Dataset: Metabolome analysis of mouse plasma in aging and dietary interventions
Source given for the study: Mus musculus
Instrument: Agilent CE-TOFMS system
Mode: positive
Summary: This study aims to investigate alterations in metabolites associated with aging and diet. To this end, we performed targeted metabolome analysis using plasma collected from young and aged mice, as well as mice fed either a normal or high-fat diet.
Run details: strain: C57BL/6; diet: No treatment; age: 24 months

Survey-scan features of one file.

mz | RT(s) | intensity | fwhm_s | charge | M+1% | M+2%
67.403 | 2208 | 2.3e3 | 5 | - | - | -
122.071 | 2208 | 2.3e3 | 6 | - | - | -
221.063 | 2208 | 2.2e3 | 10 | - | - | -
64.016 | 2208 | 3.2e3 | 8 | - | - | -
66.997 | 2209 | 3.4e3 | 9 | - | - | -
251.103 | 2209 | 2.3e3 | 9 | - | - | -
66.917 | 2210 | 3.3e3 | 6 | - | - | -
66.639 | 2211 | 4.5e3 | 7 | - | - | -
67.242 | 2211 | 2.9e3 | 4 | - | - | -
161.032 | 2212 | 8.1e3 | 13 | - | - | -
67.138 | 2212 | 4.1e3 | 7 | - | - | -
116.986 | 2212 | 3.0e3 | 9 | - | - | -
107.072 | 2212 | 3.4e3 | 6 | - | - | -
189.052 | 2212 | 2.9e3 | 5 | - | - | -
297.245 | 2213 | 2.9e3 | 7 | - | - | -
413.323 | 2214 | 3.7e3 | 87 | - | - | -
67.257 | 2214 | 2.7e3 | 4 | - | - | -
219.061 | 2214 | 2.2e3 | 13 | - | - | -
161.038 | 2215 | 7.7e3 | 29 | - | - | -
163.020 | 2215 | 3.8e3 | 23 | - | - | -
189.058 | 2215 | 2.7e3 | 7 | - | - | -
135.028 | 2215 | 2.4e3 | 14 | - | - | -
67.560 | 2215 | 2.2e3 | 4 | - | - | -
425.213 | 2216 | 7.5e3 | 5 | - | - | -
97.172 | 2216 | 5.9e3 | 174 | - | - | -
97.216 | 2216 | 3.4e3 | 5 | - | - | -
51.105 | 2216 | 2.3e3 | 9 | - | - | -
66.230 | 2216 | 8.2e3 | 6 | - | - | -
64.020 | 2218 | 2.8e3 | 7 | - | - | -
64.932 | 2218 | 2.4e3 | 5 | - | - | -
253.084 | 2220 | 2.9e3 | 5 | - | - | -
297.239 | 2220 | 2.9e3 | 12 | - | - | -
83.149 | 2220 | 2.7e3 | 21 | - | - | -
425.219 | 2221 | 7.6e3 | 19 | - | - | -
67.569 | 2221 | 2.2e3 | 6 | - | - | -
153.031 | 2222 | 5.5e3 | 5 | - | - | -
68.072 | 2222 | 2.8e3 | 4 | - | - | -
64.016 | 2222 | 2.7e3 | 10 | - | - | -
84.961 | 2222 | 2.5e3 | 19 | - | - | -
116.986 | 2224 | 3.2e3 | 9 | - | - | -
125.044 | 2224 | 2.3e3 | 28 | - | - | -
297.245 | 2225 | 2.8e3 | 9 | - | - | -
67.370 | 2225 | 2.7e3 | 7 | - | - | -
93.020 | 2226 | 6.4e3 | 65 | - | - | -
203.073 | 2226 | 2.1e3 | 10 | - | - | -
112.032 | 2227 | 3.1e3 | 5 | - | - | -
67.394 | 2227 | 2.6e3 | 7 | - | - | -
66.375 | 2228 | 6.3e3 | 4 | - | - | -
122.059 | 2228 | 2.2e3 | 21 | - | - | -
66.343 | 2229 | 6.3e3 | 7 | - | - | -
68.017 | 2229 | 4.0e3 | 9 | - | - | -
267.228 | 2229 | 2.5e3 | 11 | - | - | -
182.033 | 2229 | 2.3e3 | 18 | - | - | -
385.291 | 2230 | 2.5e3 | 34 | - | - | -
165.063 | 2231 | 6.6e3 | 34 | - | - | -
162.991 | 2231 | 3.9e3 | 20 | - | - | -
135.027 | 2231 | 3.6e3 | 25 | - | - | -
66.625 | 2232 | 4.3e3 | 5 | - | - | -
107.072 | 2232 | 4.0e3 | 15 | - | - | -
203.078 | 2232 | 2.6e3 | 13 | - | - | -
297.239 | 2232 | 2.5e3 | 7 | - | - | -
101.012 | 2232 | 2.3e3 | 17 | - | - | -
66.573 | 2232 | 4.6e3 | 5 | - | - | -
64.018 | 2232 | 2.9e3 | 29 | - | - | -
165.015 | 2232 | 2.5e3 | 23 | - | - | -
134.997 | 2234 | 6.4e3 | 21 | - | - | -
153.007 | 2234 | 6.0e3 | 19 | - | - | -
153.035 | 2234 | 5.9e3 | 27 | - | - | -
116.996 | 2234 | 5.8e3 | 8 | - | - | -
219.054 | 2234 | 4.4e3 | 21 | - | - | -
179.036 | 2234 | 3.7e3 | 3 | - | - | -
152.047 | 2234 | 3.0e3 | 32 | - | - | -
84.962 | 2234 | 2.9e3 | 17 | - | - | -
134.039 | 2234 | 2.6e3 | 27 | - | - | -
164.984 | 2234 | 2.2e3 | 24 | - | - | -
68.021 | 2234 | 4.1e3 | 33 | - | - | -
359.239 | 2235 | 4.2e3 | 21 | 1 | 27 | 21
183.211 | 2236 | 2.7e3 | 260 | - | - | -
83.149 | 2236 | 2.6e3 | 12 | - | - | -
425.213 | 2237 | 7.6e3 | 4 | - | - | -
66.860 | 2238 | 3.6e3 | 3 | - | - | -
209.042 | 2239 | 3.0e3 | 5 | - | - | -
87.081 | 2239 | 2.4e3 | 6 | - | - | -
66.019 | 2240 | 8.7e3 | 5 | - | - | -
66.644 | 2240 | 4.2e3 | 5 | - | - | -
97.172 | 2241 | 6.1e3 | 27 | - | - | -
158.089 | 2242 | 3.4e3 | 102 | - | - | -
66.230 | 2242 | 8.2e3 | 5 | - | - | -
67.550 | 2242 | 2.2e3 | 3 | - | - | -
129.029 | 2243 | 6.7e3 | 5 | - | - | -
66.568 | 2243 | 4.7e3 | 3 | - | - | -
68.076 | 2243 | 2.9e3 | 7 | - | - | -
125.039 | 2243 | 2.4e3 | 9 | - | - | -
67.399 | 2244 | 2.4e3 | 8 | - | - | -
135.002 | 2245 | 4.7e3 | 6 | - | - | -
165.059 | 2245 | 4.1e3 | 16 | - | - | -
207.033 | 2246 | 5.6e3 | 13 | 1 | 16 | -
205.037 | 2246 | 5.2e3 | 3 | - | - | -
66.738 | 2246 | 3.8e3 | 9 | - | - | -
66.277 | 2247 | 7.3e3 | 5 | - | - | -
66.935 | 2247 | 3.5e3 | 7 | - | - | -
66.024 | 2248 | 8.8e3 | 11 | - | - | -
237.050 | 2249 | 3.2e3 | 8 | - | - | -
125.039 | 2249 | 2.4e3 | 3 | - | - | -
68.019 | 2250 | 4.0e3 | 17 | - | - | -
249.089 | 2250 | 4.0e3 | 22 | - | - | -
108.067 | 2250 | 3.6e3 | 19 | - | - | -
131.032 | 2250 | 2.6e3 | 15 | - | - | -
66.390 | 2251 | 6.1e3 | 5 | - | - | -
311.254 | 2252 | 5.3e3 | 101 | - | - | -
107.072 | 2252 | 3.7e3 | 5 | - | - | -
66.230 | 2253 | 8.4e3 | 17 | - | - | -
187.038 | 2253 | 3.5e3 | 20 | - | - | -
87.081 | 2253 | 2.4e3 | 9 | - | - | -
297.245 | 2254 | 2.7e3 | 29 | - | - | -
293.072 | 2254 | 6.4e3 | 11 | 1 | 18 | -
75.050 | 2254 | 4.8e3 | 11 | - | - | -
235.069 | 2254 | 4.4e3 | 17 | 1 | 21 | -
203.055 | 2254 | 4.2e3 | 11 | - | - | -
237.045 | 2254 | 4.0e3 | 9 | - | - | -
225.041 | 2254 | 4.0e3 | 12 | - | - | -
249.051 | 2254 | 2.8e3 | 17 | 1 | 29 | -
77.062 | 2254 | 2.3e3 | 33 | - | - | -
128.997 | 2254 | 2.2e3 | 19 | - | - | -
309.051 | 2255 | 8.0e3 | 13 | - | - | -
63.045 | 2255 | 4.4e3 | 16 | - | - | -
223.041 | 2255 | 4.1e3 | 11 | - | - | -
109.051 | 2255 | 2.9e3 | 13 | - | - | -
156.038 | 2255 | 2.6e3 | 16 | - | - | -
267.234 | 2255 | 2.3e3 | 9 | - | - | -
251.047 | 2256 | 4.5e3 | 10 | - | - | -
177.053 | 2256 | 2.5e3 | 5 | - | - | -
425.219 | 2256 | 8.0e3 | 23 | - | - | -
75.079 | 2256 | 6.0e3 | 11 | - | - | -
114.025 | 2256 | 5.1e3 | 19 | - | - | -
197.229 | 2257 | 2.2e3 | 23 | - | - | -
151.089 | 2258 | 4.1e3 | 13 | - | - | -
385.291 | 2258 | 2.5e3 | 29 | - | - | -
66.686 | 2258 | 4.0e3 | 4 | - | - | -
125.039 | 2258 | 2.3e3 | 8 | - | - | -
75.046 | 2259 | 4.2e3 | 7 | - | - | -
68.067 | 2260 | 2.4e3 | 5 | - | - | -
191.039 | 2260 | 8.1e3 | 22 | - | - | -
265.026 | 2260 | 6.5e3 | 18 | - | - | -
66.907 | 2260 | 3.2e3 | 6 | - | - | -
211.036 | 2260 | 3.0e3 | 5 | - | - | -
64.019 | 2260 | 2.5e3 | 7 | - | - | -
68.072 | 2260 | 2.4e3 | 5 | - | - | -
219.021 | 2260 | 2.3e3 | 17 | - | - | -
207.026 | 2261 | 8.4e3 | 12 | - | - | -
174.993 | 2261 | 7.9e3 | 10 | - | - | -
66.771 | 2261 | 4.0e3 | 5 | - | - | -
177.021 | 2261 | 3.0e3 | 19 | - | - | -
219.048 | 2261 | 3.0e3 | 11 | - | - | -
66.625 | 2262 | 4.5e3 | 5 | - | - | -
68.023 | 2262 | 4.1e3 | 5 | - | - | -
66.851 | 2262 | 3.4e3 | 4 | - | - | -
163.002 | 2262 | 2.3e3 | 5 | - | - | -
66.738 | 2263 | 3.9e3 | 7 | - | - | -
426.219 | 2264 | 2.2e3 | 39 | - | - | -
134.034 | 2266 | 2.2e3 | 27 | - | - | -
83.149 | 2266 | 2.7e3 | 26 | - | - | -
75.075 | 2268 | 5.4e3 | 4 | - | - | -
182.038 | 2268 | 2.5e3 | 8 | - | - | -
66.752 | 2269 | 4.0e3 | 5 | - | - | -
385.298 | 2269 | 2.5e3 | 6 | - | - | -
267.228 | 2269 | 2.3e3 | 13 | - | - | -
67.162 | 2270 | 3.3e3 | 5 | - | - | -
51.106 | 2270 | 2.3e3 | 74 | - | - | -
297.245 | 2270 | 2.7e3 | 10 | - | - | -
107.073 | 2272 | 3.6e3 | 9 | - | - | -
251.080 | 2272 | 2.2e3 | 14 | - | - | -
75.079 | 2273 | 6.0e3 | 10 | - | - | -
66.540 | 2273 | 5.1e3 | 5 | - | - | -
64.017 | 2273 | 3.2e3 | 55 | - | - | -
177.007 | 2273 | 2.7e3 | 3 | - | - | -
101.013 | 2273 | 2.4e3 | 19 | - | - | -
75.075 | 2274 | 5.6e3 | 7 | - | - | -
66.945 | 2274 | 3.4e3 | 5 | - | - | -
66.024 | 2274 | 8.5e3 | 7 | - | - | -
66.456 | 2276 | 5.4e3 | 7 | - | - | -
129.029 | 2276 | 7.7e3 | 9 | - | - | -
68.022 | 2276 | 4.2e3 | 18 | - | - | -
66.964 | 2276 | 3.2e3 | 6 | - | - | -
197.224 | 2276 | 2.2e3 | 4 | - | - | -
425.213 | 2277 | 6.6e3 | 7 | - | - | -
297.238 | 2278 | 2.7e3 | 9 | - | - | -
67.323 | 2278 | 2.6e3 | 7 | - | - | -
67.484 | 2278 | 2.3e3 | 5 | - | - | -
165.058 | 2279 | 5.6e3 | 5 | - | - | -
195.028 | 2279 | 2.6e3 | 29 | - | - | -
93.024 | 2280 | 6.7e3 | 30 | - | - | -
161.054 | 2280 | 2.8e3 | 9 | - | - | -
66.676 | 2280 | 4.3e3 | 5 | - | - | -
182.033 | 2280 | 2.9e3 | 23 | - | - | -
67.200 | 2281 | 2.9e3 | 6 | - | - | -
385.298 | 2281 | 2.2e3 | 7 | - | - | -
116.986 | 2282 | 4.7e3 | 11 | - | - | -
66.813 | 2282 | 3.7e3 | 6 | - | - | -
64.020 | 2282 | 2.8e3 | 8 | - | - | -
